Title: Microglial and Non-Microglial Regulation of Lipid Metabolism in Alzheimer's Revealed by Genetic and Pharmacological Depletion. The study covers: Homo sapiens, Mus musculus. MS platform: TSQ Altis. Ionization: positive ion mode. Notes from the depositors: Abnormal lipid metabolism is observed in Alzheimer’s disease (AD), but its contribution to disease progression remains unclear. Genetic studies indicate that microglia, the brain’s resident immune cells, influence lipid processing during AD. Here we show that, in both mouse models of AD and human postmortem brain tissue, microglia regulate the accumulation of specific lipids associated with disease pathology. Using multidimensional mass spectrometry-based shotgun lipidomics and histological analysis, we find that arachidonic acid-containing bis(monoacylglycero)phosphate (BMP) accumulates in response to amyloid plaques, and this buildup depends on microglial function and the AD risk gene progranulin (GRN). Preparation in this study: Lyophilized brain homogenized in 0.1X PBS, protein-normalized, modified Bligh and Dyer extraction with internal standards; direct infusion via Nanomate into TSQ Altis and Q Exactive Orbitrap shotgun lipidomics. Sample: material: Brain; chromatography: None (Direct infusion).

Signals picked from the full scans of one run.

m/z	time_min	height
500.3	0.03	5.4e5
882.3	0.03	4.4e5
519.1	0.06	6.3e5
667.5	0.07	5.5e5
970.4	0.07	4.4e5
967.8	0.07	4.2e5
593.6	0.08	7.0e5
904.2	0.08	4.4e5
581.5	0.08	3.9e5
874.0	0.08	3.8e5
711.0	0.10	1.1e6
996.0	0.10	4.4e5
991.9	0.10	3.8e5
959.9	0.10	3.5e5
586.9	0.11	6.2e5
625.9	0.11	5.7e5
608.6	0.11	5.0e5
707.9	0.11	4.3e5
613.8	0.12	6.0e5
590.1	0.12	5.1e5
966.3	0.12	5.0e5
541.2	0.12	4.8e5
677.0	0.12	4.6e5
845.0	0.12	4.0e5
720.9	0.13	4.9e5
994.2	0.13	3.7e5
684.8	0.13	6.3e5
746.5	0.13	5.8e5
777.7	0.13	5.4e5
647.5	0.13	5.4e5
845.9	0.13	4.6e5
558.9	0.14	6.0e5
943.5	0.14	5.5e5
915.5	0.14	5.3e5
648.0	0.14	4.3e5
978.4	0.14	4.1e5
888.3	0.14	3.8e5
566.6	0.15	5.9e5
621.6	0.15	5.8e5
923.6	0.15	3.7e5
779.5	0.16	1.0e6
578.8	0.16	6.1e5
602.6	0.16	6.0e5
824.8	0.16	4.9e5
832.8	0.16	4.7e5
991.1	0.16	3.6e5
836.7	0.17	5.3e5
873.8	0.17	4.6e5
951.3	0.17	4.6e5
828.1	0.17	4.5e5
876.7	0.17	4.5e5
858.0	0.17	4.2e5
958.6	0.17	4.2e5
634.1	0.17	3.6e5
522.4	0.18	1.1e6
707.4	0.18	1.0e6
706.5	0.18	9.0e5
574.2	0.18	7.3e5
650.6	0.18	5.7e5
705.0	0.18	5.4e5
527.7	0.18	4.6e5
762.2	0.18	4.4e5
985.0	0.18	3.9e5
861.7	0.18	3.8e5
989.4	0.18	3.7e5
593.0	0.18	6.3e5
724.6	0.18	5.9e5
663.6	0.18	5.7e5
746.9	0.18	5.0e5
979.4	0.18	3.6e5
964.4	0.18	3.6e5
786.9	0.18	3.5e5
972.3	0.18	3.5e5
575.0	0.19	1.3e6
830.5	0.19	9.7e5
829.3	0.19	7.2e5
833.5	0.19	6.8e5
787.8	0.19	5.7e5
928.4	0.19	5.6e5
832.6	0.19	5.6e5
771.1	0.19	4.9e5
576.6	0.19	4.7e5
965.7	0.19	4.6e5
726.2	0.19	4.2e5
933.9	0.19	3.9e5
840.1	0.19	3.8e5
553.0	0.20	6.9e5
823.2	0.20	6.5e5
805.2	0.20	6.1e5
689.8	0.20	5.5e5
938.6	0.20	5.5e5
559.7	0.20	5.1e5
660.6	0.20	4.7e5
541.9	0.20	4.4e5
916.9	0.20	3.7e5
791.7	0.21	6.8e5
557.3	0.21	6.0e5
749.8	0.21	5.1e5
835.8	0.21	4.3e5
867.8	0.21	3.8e5
